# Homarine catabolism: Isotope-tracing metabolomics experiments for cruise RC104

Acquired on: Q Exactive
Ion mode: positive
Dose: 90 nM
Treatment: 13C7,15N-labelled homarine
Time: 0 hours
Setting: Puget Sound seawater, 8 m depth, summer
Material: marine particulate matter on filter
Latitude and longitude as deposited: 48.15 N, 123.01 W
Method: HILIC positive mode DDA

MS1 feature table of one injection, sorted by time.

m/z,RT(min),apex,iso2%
238.9878,23.88,3.2e4,-
236.0739,23.88,2.7e4,-
161.0406,23.88,2.3e4,-
168.0502,23.88,1.6e4,-
232.1156,23.88,1.5e4,-
200.0048,23.88,1.4e4,-
309.9536,23.88,9.8e3,-
236.9530,23.90,4.0e4,-
161.0500,23.90,2.0e4,-
199.9960,23.90,2.0e4,-
237.9538,23.90,2.0e4,-
303.9587,23.90,1.9e4,-
116.9885,23.90,1.6e4,-
128.0193,23.90,1.5e4,-
157.1335,23.90,1.4e4,-
117.0511,23.90,1.4e4,-
68.0501,23.90,7.8e3,-
302.9247,23.92,3.4e4,-
238.9506,23.92,1.9e4,-
161.0589,23.92,1.4e4,-
304.9222,23.92,1.2e4,-
345.9155,23.92,1.2e4,-
77.0089,23.92,9.8e3,-
96.0240,23.95,1.4e4,-
328.9039,23.95,1.4e4,-
95.0400,23.95,1.4e4,-
233.1220,23.95,1.2e4,-
368.8964,23.97,2.6e4,-
269.9737,23.97,1.6e4,-
223.0207,23.97,1.4e4,-
239.9639,23.99,2.8e4,-
311.9658,23.99,2.6e4,-
222.0238,23.99,1.5e4,-
219.9559,23.99,1.4e4,-
118.1227,23.99,1.2e4,-
221.9866,24.02,2.6e4,-
172.9582,24.02,2.3e4,-
225.9839,24.02,2.1e4,-
115.0867,24.02,1.9e4,-
180.9974,24.02,1.6e4,-
222.9169,24.02,1.5e4,-
142.0974,24.02,1.5e4,-
101.0349,24.02,1.4e4,-
100.0397,24.02,1.1e4,-
179.9635,24.04,1.9e4,-
128.1182,24.04,1.8e4,-
236.8970,24.04,1.4e4,-
109.0763,24.04,1.4e4,-
494.8212,24.04,1.3e4,-
196.9731,24.06,3.5e4,-
273.1264,24.06,2.3e4,-
486.8324,24.06,2.0e4,-
224.9871,24.06,1.7e4,-
181.9941,24.06,1.6e4,-
117.9813,24.06,1.6e4,-
266.9422,24.06,1.6e4,-
89.0601,24.06,1.0e4,-
246.9318,24.07,4.4e4,-
198.0070,24.07,3.5e4,-
289.9580,24.07,3.1e4,-
261.9458,24.07,3.0e4,-
223.9531,24.07,2.2e4,-
220.9899,24.07,2.2e4,-
391.8653,24.07,2.1e4,-
199.1803,24.07,1.9e4,-
115.0948,24.07,1.7e4,-
264.9091,24.07,1.2e4,-
291.9556,24.07,9.6e3,-
223.0024,24.10,1.5e4,-
228.9510,24.10,1.3e4,-
198.9707,24.12,1.6e4,-
180.9602,24.12,1.6e4,-
234.1150,24.12,1.5e4,-
99.9915,24.12,1.5e4,-
214.1474,24.12,1.4e4,-
156.0767,24.12,1.4e4,-
327.9176,24.12,1.2e4,-
311.9068,24.12,1.1e4,-
198.9618,24.14,2.3e4,-
111.0555,24.14,2.0e4,-
204.9420,24.14,1.9e4,-
78.9562,24.16,3.2e4,-
317.0777,24.16,3.0e4,-
141.1385,24.16,2.5e4,-
142.0054,24.16,2.4e4,-
224.9499,24.16,2.2e4,-
213.2816,24.16,1.9e4,-
112.0759,24.16,1.6e4,-
60.0644,24.16,1.5e4,-
172.1523,24.16,1.3e4,-
144.1381,24.18,3.3e4,-
392.8551,24.20,4.1e4,-
141.9960,24.20,3.9e4,-
444.8541,24.20,3.3e4,-
351.8993,24.20,3.3e4,-
131.1178,24.20,2.8e4,-
245.9684,24.20,2.5e4,-
234.0768,24.20,2.2e4,-
174.9463,24.20,1.8e4,-
290.9215,24.21,2.7e4,-
304.9015,24.21,1.7e4,-
135.1015,24.21,1.4e4,-
245.9350,24.23,4.1e4,-
261.1430,24.23,3.6e4,-
164.0334,24.23,3.3e4,-
102.5359,24.23,2.6e4,-
161.9655,24.23,2.2e4,-
104.0494,24.23,2.0e4,-
194.9402,24.23,1.8e4,-
138.9827,24.24,4.6e4,-
128.0819,24.24,3.3e4,-
90.0554,24.24,2.8e4,-
89.0714,24.24,2.4e4,-
99.0920,24.24,2.2e4,-
180.9895,24.24,2.2e4,-
165.0303,24.26,4.0e4,-
142.0974,24.26,3.5e4,-
179.0102,24.26,3.4e4,-
205.9347,24.26,3.1e4,-
116.0820,24.26,3.1e4,-
139.9629,24.26,2.9e4,-
180.0728,24.26,2.7e4,-
227.9399,24.26,2.6e4,-
114.0664,24.26,2.5e4,-
550.8247,24.26,2.2e4,-
614.7850,24.26,2.1e4,-
124.0106,24.26,1.9e4,-
300.9042,24.28,3.7e4,-
312.8827,24.28,3.6e4,-
123.9856,24.28,3.5e4,-
191.9547,24.28,2.5e4,-
131.0813,24.28,2.5e4,-
79.0184,24.30,4.8e4,-
304.2477,24.30,3.4e4,-
75.0640,24.30,2.4e4,-
105.0450,24.32,4.8e4,-
269.9419,24.32,4.1e4,-
128.9337,24.32,3.4e4,-
126.0774,24.32,3.3e4,-
81.5211,24.32,3.0e4,-
162.9621,24.32,2.5e4,-
588.8060,24.32,2.5e4,-
374.8831,24.33,4.5e4,-
94.5440,24.33,4.4e4,-
100.0509,24.33,2.5e4,-
246.9112,24.35,3.3e4,-
371.8693,24.35,2.4e4,-
458.8269,24.37,4.2e4,-
764.7393,24.37,4.0e4,-
245.9271,24.37,3.6e4,-
124.0968,24.37,3.1e4,-
129.0186,24.37,3.1e4,-
286.9281,24.37,3.1e4,-
541.8130,24.38,4.3e4,-
228.9405,24.38,3.7e4,-
164.9620,24.38,3.4e4,-
129.0574,24.40,4.7e4,-
548.8136,24.40,4.6e4,-
160.0227,24.40,4.4e4,-
780.8328,24.40,3.8e4,-
206.9432,24.40,3.5e4,-
128.9282,24.41,4.7e4,-
564.8292,24.41,4.3e4,-
214.9394,24.41,4.0e4,-
117.1024,24.41,3.5e4,-
123.6825,24.41,2.9e4,-
142.0040,24.42,3.7e4,-
129.0572,24.44,3.7e4,-
93.0218,24.44,3.6e4,-
420.8799,24.44,3.5e4,-
128.8875,24.44,3.0e4,-
71.0297,24.45,4.4e4,-
62.9731,24.47,3.3e4,-
94.0655,24.48,4.4e4,-
232.1146,24.48,3.8e4,-
210.0582,24.48,3.8e4,-
561.8237,24.50,4.6e4,-
334.8978,24.50,4.2e4,-
128.8494,24.50,4.2e4,-
117.0660,24.50,4.2e4,-
123.7058,24.50,2.8e4,-
592.8158,24.52,4.6e4,-
654.7776,24.52,4.4e4,-
671.8305,24.52,4.3e4,-
254.9317,24.52,4.1e4,-
480.8473,24.52,4.0e4,-
604.8479,24.52,3.6e4,-
114.0664,24.53,4.7e4,-
128.9761,24.53,4.1e4,-
227.9398,24.53,3.4e4,-
586.7853,24.54,3.7e4,-
128.9328,24.56,3.6e4,-
128.0820,24.57,4.5e4,-
163.9962,24.57,3.9e4,-
760.7780,24.58,4.7e4,-
508.8257,24.58,3.7e4,-
602.3482,24.60,4.6e4,-
756.8348,24.60,4.2e4,-
116.0819,24.63,4.7e4,-
129.0573,24.63,4.4e4,-
538.8760,24.64,3.7e4,-
210.0583,24.66,3.4e4,-
583.8102,24.73,4.6e4,-
564.8294,24.73,4.6e4,-
128.9126,24.73,4.0e4,-
123.7089,24.73,3.7e4,-
62.9731,24.73,3.2e4,-
292.8760,24.78,4.5e4,-
615.7989,24.78,4.5e4,-
84.9642,24.78,4.0e4,-
466.8488,24.79,4.4e4,-
110.0715,24.82,3.9e4,-
593.8316,24.85,4.9e4,-
507.3755,24.85,4.5e4,-
638.7781,24.87,3.7e4,-
416.8705,24.92,4.6e4,-
